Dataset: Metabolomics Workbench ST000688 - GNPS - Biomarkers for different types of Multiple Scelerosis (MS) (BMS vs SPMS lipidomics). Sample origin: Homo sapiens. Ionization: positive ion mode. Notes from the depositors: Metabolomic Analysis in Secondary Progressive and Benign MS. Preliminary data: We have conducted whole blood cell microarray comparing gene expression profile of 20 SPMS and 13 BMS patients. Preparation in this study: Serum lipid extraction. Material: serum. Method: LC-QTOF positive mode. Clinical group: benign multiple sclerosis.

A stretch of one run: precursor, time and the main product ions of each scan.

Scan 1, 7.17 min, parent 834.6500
146.981 75
184.073 224
629.550 156
651.532 785
775.526 999
831.915 35

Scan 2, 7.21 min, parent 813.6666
86.097 23
124.999 61
184.072 999
185.075 389
525.372 23
811.000 106

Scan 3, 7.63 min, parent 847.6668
184.072 16
642.589 5
664.598 102
776.612 7
788.591 190
789.618 12
847.664 999

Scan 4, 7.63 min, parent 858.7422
86.097 63
184.072 18
198.088 34
664.612 6
675.530 17
787.667 47
788.597 7
799.524 22
799.557 21
800.669 24
855.974 7
858.743 999

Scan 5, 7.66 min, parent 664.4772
383.138 39
384.144 32
439.203 98
440.204 156
495.263 287
496.268 673
551.327 162
552.331 778
607.391 124
608.393 999

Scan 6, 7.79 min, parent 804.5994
125.000 44
184.073 490
185.076 28
264.267 15
322.344 18
335.331 21
385.273 289
420.323 122
494.367 15
586.594 23
604.604 21
621.478 18
621.499 20
663.566 49
745.482 36
786.588 15
787.667 39
799.648 27
802.020 12
804.592 999

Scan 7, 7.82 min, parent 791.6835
124.999 6
184.072 222
185.076 89
186.077 92
187.080 22
791.682 999

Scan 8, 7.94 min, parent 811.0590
146.982 33
184.072 999
185.075 53
264.268 40
626.585 72
627.589 409
628.538 30
628.592 334
630.619 38
631.623 49
750.579 64
751.580 569
752.531 60
752.584 749
792.674 84
793.671 138
809.060 28

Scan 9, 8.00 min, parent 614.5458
313.273 72
314.276 113
315.281 66
339.289 51
340.292 90
341.295 80
578.524 35
579.525 999
597.537 38

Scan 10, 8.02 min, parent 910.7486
86.095 24
86.105 12
184.078 40
198.085 22
716.610 12
825.679 7
838.656 26
839.668 109
852.665 20
900.669 61
910.747 999

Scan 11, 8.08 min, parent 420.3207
86.101 27
107.087 17
149.023 34
162.945 202
171.137 13
180.958 35
184.071 35
198.968 14
222.019 19
240.028 25
240.053 20
264.266 75
301.203 17
309.047 17
313.009 17
322.353 23
325.040 35
338.965 36
343.052 12
411.316 269
411.818 91
420.319 999

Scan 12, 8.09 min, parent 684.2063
147.065 14
149.044 13
207.031 24
221.084 44
225.043 11
239.096 9
266.998 34
281.050 29
282.280 14
295.102 11
324.983 9
341.019 162
355.070 137
359.029 42
400.988 28
429.089 256
489.058 9
563.073 32
630.629 10
648.629 10
666.650 14
684.203 999

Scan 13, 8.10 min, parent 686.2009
207.031 15
208.030 9
221.084 15
223.068 12
266.993 9
268.997 14
281.050 18
282.051 10
283.047 16
341.015 60
342.017 30
343.016 68
355.071 59
356.072 24
357.069 52
359.026 16
361.024 19
402.983 14
429.089 100
430.090 45
431.086 157
686.201 999

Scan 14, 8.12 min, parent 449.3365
59.063 268
81.070 43
93.069 93
162.947 241
184.071 130
419.307 148
419.331 197
419.800 98
419.822 148
420.318 999
420.819 651
428.814 348
429.312 100

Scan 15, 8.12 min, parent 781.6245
146.982 80
184.072 83
250.253 66
252.268 63
253.271 62
264.268 952
265.271 516
282.277 73
550.627 194
576.508 82
589.610 52
597.493 65
598.491 374
598.552 132
601.610 442
603.626 184
618.617 52
619.620 177
722.485 435
722.542 313
764.517 53
781.616 999

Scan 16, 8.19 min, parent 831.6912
184.072 207
185.076 8
522.851 5
600.606 7
633.631 7
648.507 26
648.582 6
651.648 21
668.647 12
669.660 27
772.496 12
772.564 7
788.560 9
802.611 5
813.685 32
820.668 32
829.000 17
831.698 999

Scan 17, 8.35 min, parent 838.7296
654.616 84
655.619 497
778.608 112
779.612 999
835.982 29

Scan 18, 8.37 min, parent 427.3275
86.097 22
104.109 27
118.922 15
121.102 9
136.931 19
162.946 218
166.060 10
180.957 32
184.073 55
185.117 45
222.022 62
240.032 42
244.139 17
264.268 136
265.274 38
295.207 35
315.251 14
376.396 10
406.336 27
418.322 403
418.824 114
427.328 999

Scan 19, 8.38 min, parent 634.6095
248.239 22
250.253 35
252.267 55
262.253 205
264.269 190
265.271 82
266.276 43
280.264 41
282.279 28
598.590 66
604.602 44
614.635 23
616.603 801
634.618 999

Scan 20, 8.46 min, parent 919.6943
654.614 67
778.607 186
837.681 769
860.584 30
919.684 999

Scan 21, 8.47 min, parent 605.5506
95.086 24
121.101 23
135.116 28
236.236 230
237.240 138
247.241 23
250.252 104
251.255 75
252.268 91
253.270 73
254.247 41
255.249 24
264.268 999
265.272 851
267.267 27
282.279 147
283.282 139
340.357 25
341.362 28
575.596 99
587.597 385
603.655 32

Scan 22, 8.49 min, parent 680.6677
59.062 197
263.237 36
379.285 55
381.300 254
383.315 465
407.316 156
409.329 83
435.346 168
463.379 35
495.268 129
519.439 37
547.473 138
551.330 72
575.501 204
603.534 90
604.606 58
607.392 174
645.557 34
662.644 46
663.453 589
670.613 317
680.665 999

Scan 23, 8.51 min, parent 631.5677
252.268 88
253.273 69
262.252 217
263.256 159
264.268 999
265.271 737
280.263 32
282.277 115
283.280 110
601.610 109
613.609 322
629.594 34
631.562 174

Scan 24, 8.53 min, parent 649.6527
262.253 130
263.254 90
264.268 147
265.271 122
280.264 20
283.282 20
601.607 35
613.613 99
631.572 20
631.621 999

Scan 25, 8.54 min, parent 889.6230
184.070 12
556.345 16
615.410 12
745.493 25
804.543 29
809.647 12
829.571 27
830.556 14
830.642 35
831.640 28
831.734 24
837.679 33
851.692 19
851.710 20
859.673 31
860.157 25
860.171 40
863.689 10
871.630 17
875.674 10
878.704 16
889.624 999

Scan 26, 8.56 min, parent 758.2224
147.064 16
149.045 8
184.073 213
207.032 11
221.084 35
225.042 6
239.094 7
266.999 7
281.051 169
295.103 12
299.062 44
326.965 14
341.018 75
355.069 61
359.028 21
369.122 7
415.037 59
429.089 100
475.005 6
503.108 144
741.193 6
758.223 999

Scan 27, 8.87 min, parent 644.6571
236.235 44
250.253 68
262.251 523
264.268 191
266.284 38
276.268 37
278.281 78
280.262 88
290.283 36
294.276 33
311.294 33
341.304 42
342.308 106
343.307 109
459.277 41
608.579 48
609.573 999
614.618 82
626.627 304
627.467 34
627.581 39
642.584 36

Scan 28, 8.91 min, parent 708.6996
59.062 176
239.237 13
263.234 24
264.268 20
265.250 15
409.330 344
411.346 539
435.346 421
437.362 149
463.378 79
465.393 12
491.410 19
519.442 12
521.457 17
547.471 64
575.503 449
603.534 122
632.634 42
650.649 13
691.592 22
708.697 999

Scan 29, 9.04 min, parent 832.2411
184.072 188
185.074 19
221.084 59
266.998 11
281.050 64
295.106 25
299.063 22
341.015 30
341.022 20
355.069 241
400.984 16
415.037 42
429.088 32
503.106 56
575.504 21
577.127 15
600.514 16
649.517 182
772.613 83
773.511 186
829.894 12
832.241 999

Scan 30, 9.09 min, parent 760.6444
184.073 999
185.075 50
461.361 88
463.379 139
465.394 123
487.379 52
489.394 52
571.469 23
573.487 78
599.503 78
601.518 30
743.620 85
758.141 21
760.640 693

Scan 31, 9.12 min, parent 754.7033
88.113 22
184.071 18
236.236 205
256.256 12
262.254 7
264.267 56
472.951 8
474.466 169
500.479 18
516.482 8
523.468 17
523.478 29
551.495 9
551.505 19
559.432 13
571.463 17
571.518 22
695.458 19
695.518 62
736.683 15
752.176 62
754.708 999

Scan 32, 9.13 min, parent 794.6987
184.072 138
514.461 18
538.474 6
611.507 18
653.542 13
735.489 18
735.516 24
735.590 13
759.089 6
776.756 13
777.735 7
794.698 999

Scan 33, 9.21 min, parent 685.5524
184.071 28
240.243 19
264.263 20
281.281 64
300.301 18
317.209 42
360.353 584
383.313 108
384.319 108
411.346 236
412.350 348
440.381 59
468.414 23
551.514 20
552.506 163
580.536 130
640.628 894
685.554 999

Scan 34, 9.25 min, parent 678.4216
264.267 45
278.284 27
292.300 101
310.311 24
360.353 23
361.355 55
362.358 65
363.359 36
641.630 61
642.643 85
643.637 999
660.665 372
664.646 74

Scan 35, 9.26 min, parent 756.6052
184.073 31
337.241 184
355.252 65
373.262 7
397.291 20
398.297 8
416.309 9
636.533 9
696.585 344
700.658 18
714.595 11
754.190 12
756.607 999

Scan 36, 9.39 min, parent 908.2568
184.072 158
311.259 31
337.275 48
355.072 36
429.087 49
430.092 37
431.086 43
573.485 150
577.520 58
587.467 65
595.471 43
597.487 999
599.502 697
601.519 178
611.469 71
613.484 47
621.487 45
623.502 70
823.663 75
891.707 475
893.721 94
908.258 632

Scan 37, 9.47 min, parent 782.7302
146.980 30
184.072 999
236.235 36
264.269 95
502.496 109
551.503 49
577.515 46
599.500 137
723.492 167
723.545 33
782.736 685

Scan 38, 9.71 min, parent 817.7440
517.424 197
518.428 364
519.440 436
520.443 689
521.456 548
522.459 999
543.440 155
544.443 320
545.454 242
546.459 479
548.475 149
571.471 152
572.475 350
573.486 192
574.490 436
576.506 146
599.502 190
600.507 513
601.519 113
602.522 338
782.672 141
800.684 728

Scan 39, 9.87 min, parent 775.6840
183.176 11
184.071 55
185.077 13
257.211 29
263.232 13
285.262 7
313.267 15
445.407 14
473.433 10
491.408 22
493.423 67
495.441 164
501.470 10
519.440 92
521.454 53
547.470 62
549.490 23
575.502 91
577.522 38
603.531 36
757.664 90
775.680 999

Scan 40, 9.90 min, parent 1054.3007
184.072 7
221.082 34
267.000 8
281.050 60
295.105 18
299.065 14
341.013 41
355.070 165
400.980 6
415.032 26
429.089 76
503.103 69
577.124 29
850.707 14
977.694 9
994.562 9
994.662 7
1037.263 25
1050.899 18
1054.294 999

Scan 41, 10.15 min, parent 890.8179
88.112 55
236.236 11
262.250 23
264.268 131
575.501 61
577.517 188
579.533 87
586.589 124
587.504 21
589.517 15
591.492 9
599.506 15
603.534 50
609.485 12
610.486 11
610.588 9
612.603 36
617.511 16
622.485 10
872.840 14
873.745 39
890.827 999

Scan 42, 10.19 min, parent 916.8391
88.112 44
262.252 9
264.268 102
575.504 19
577.520 5
597.487 20
599.503 11
601.518 13
603.534 41
605.549 170
612.605 136
615.496 7
617.514 7
621.484 18
636.630 13
856.746 7
877.726 89
898.856 11
899.769 33
916.845 999

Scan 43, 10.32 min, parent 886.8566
261.221 22
263.236 39
339.289 20
563.504 48
573.487 29
575.502 49
587.504 509
589.519 999
591.534 139
599.504 571
601.519 423
603.535 40
613.520 77
615.534 38
627.534 39
851.747 44
868.847 45
869.761 357

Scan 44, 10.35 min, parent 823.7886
521.454 31
522.458 56
523.470 324
524.474 592
549.486 420
550.490 999
551.501 132
552.505 280
577.517 211
578.521 511
606.553 32
806.729 31

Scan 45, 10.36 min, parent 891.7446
121.101 6
135.117 6
239.236 21
245.222 8
247.241 9
263.236 17
265.252 27
313.273 18
337.273 8
339.288 13
501.459 6
549.481 11
575.499 230
577.515 218
587.496 5
601.516 220
603.530 114
609.481 6
611.501 8
857.755 8
874.779 8
891.740 999

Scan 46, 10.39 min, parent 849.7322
263.236 23
313.274 21
548.475 34
549.488 186
550.492 354
551.504 310
552.507 564
575.504 546
576.508 999
577.519 120
578.523 257
603.534 33
604.539 92
832.747 39

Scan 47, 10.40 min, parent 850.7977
548.477 23
549.485 108
550.490 251
551.497 391
552.506 363
553.510 441
575.503 229
576.507 836
577.511 999
578.523 195
579.525 201
604.538 47
605.542 70
833.753 40

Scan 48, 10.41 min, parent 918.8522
264.269 134
612.887 53
613.893 720
614.623 151
614.897 888
615.900 59
907.764 55
918.865 999

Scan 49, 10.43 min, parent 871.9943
264.267 199
265.271 103
313.275 114
527.488 136
545.493 259
550.494 142
551.501 153
573.487 367
575.503 999
577.521 322
589.514 303
591.538 133
597.491 91
599.503 613
600.506 77
601.518 910
603.533 81
853.765 144
854.762 88
855.738 211
855.756 78
857.760 539

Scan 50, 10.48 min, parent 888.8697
263.236 38
265.252 36
339.288 25
563.502 38
575.502 166
577.518 36
587.502 37
589.517 999
591.532 678
601.518 705
603.533 538
615.534 185
617.550 44
629.549 25
853.764 27
871.775 188
885.930 29

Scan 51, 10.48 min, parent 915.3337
590.520 77
601.518 250
602.522 374
610.871 376
611.878 389
612.884 258
613.892 90
615.534 289
616.536 519
617.549 238
618.553 404
623.499 86
627.530 103
628.536 130
630.553 79
633.635 119
634.647 131
635.651 151
897.876 148
898.791 226
905.757 806
915.333 999

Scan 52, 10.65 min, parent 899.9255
263.242 73
264.267 153
265.270 82
288.236 56
576.513 54
577.518 134
578.522 138
592.536 97
599.504 241
600.505 350
601.516 423
602.520 473
603.531 278
604.542 126
614.520 103
616.632 160
617.631 171
628.542 71
870.761 999
882.762 355
882.864 69
883.781 84

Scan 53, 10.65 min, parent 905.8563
265.249 21
575.501 39
576.505 77
577.510 33
578.518 38
579.525 39
580.531 35
601.518 52
602.521 255
603.526 615
604.533 871
605.541 999
606.546 950
607.557 428
608.560 379
630.553 30
631.557 83
632.563 110
870.789 29
888.800 188
902.910 33

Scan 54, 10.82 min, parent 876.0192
265.252 28
575.503 237
576.506 445
577.518 999
578.521 317
579.531 58
601.517 196
602.522 409
603.534 519
604.535 53
605.550 20
858.761 57
859.776 35

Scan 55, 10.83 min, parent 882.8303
552.504 53
553.509 49
577.521 31
578.521 61
579.526 86
580.529 135
581.537 136
582.544 108
583.545 58
599.498 28
600.504 46
606.551 32
607.559 85
608.562 147
609.567 173
626.517 36
882.827 999

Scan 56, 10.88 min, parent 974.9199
88.112 218
577.520 34
593.548 37
602.518 38
603.538 96
605.549 63
653.540 67
871.764 40
872.775 187
873.778 845
935.805 999
971.683 30

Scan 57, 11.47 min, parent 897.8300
552.508 8
575.501 7
576.503 13
597.484 6
599.496 26
600.503 17
601.520 6
602.520 12
604.551 8
623.507 6
837.675 14
880.727 8
880.749 8
897.824 999

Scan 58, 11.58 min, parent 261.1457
62.986 84
98.976 999
99.980 211
116.986 88
138.964 43
140.002 431
140.959 57
140.978 86
141.005 421
141.039 71
158.013 45
159.031 156
160.036 407
200.063 136
200.999 85
201.033 68
201.060 179
201.119 68
220.061 107
220.094 174
242.970 351
244.131 75

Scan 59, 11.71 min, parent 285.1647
82.950 17
120.964 16
137.098 18
155.031 226
165.003 262
165.973 17
173.041 81
181.016 83
197.132 16
199.023 40
201.125 16
202.969 38
206.932 22
207.135 27
224.974 23
225.053 77
226.995 72
227.026 26
229.082 23
229.104 164
243.085 18
285.166 999

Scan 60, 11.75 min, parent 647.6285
71.087 12
83.090 5
85.102 8
99.114 6
141.160 8
265.255 7
441.288 7
587.882 9
645.535 14
647.633 999

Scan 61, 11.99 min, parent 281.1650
121.027 44
122.031 41
123.033 33
149.022 561
150.025 808
151.027 999
205.084 24
206.088 57
207.090 132
281.164 107

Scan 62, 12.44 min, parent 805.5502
146.980 8
184.071 6
413.267 19
414.269 24
415.271 11
600.508 18
621.482 18
622.487 107
622.557 5
745.477 28
745.510 6
745.621 7
746.482 124
746.579 8
787.584 5
805.554 999
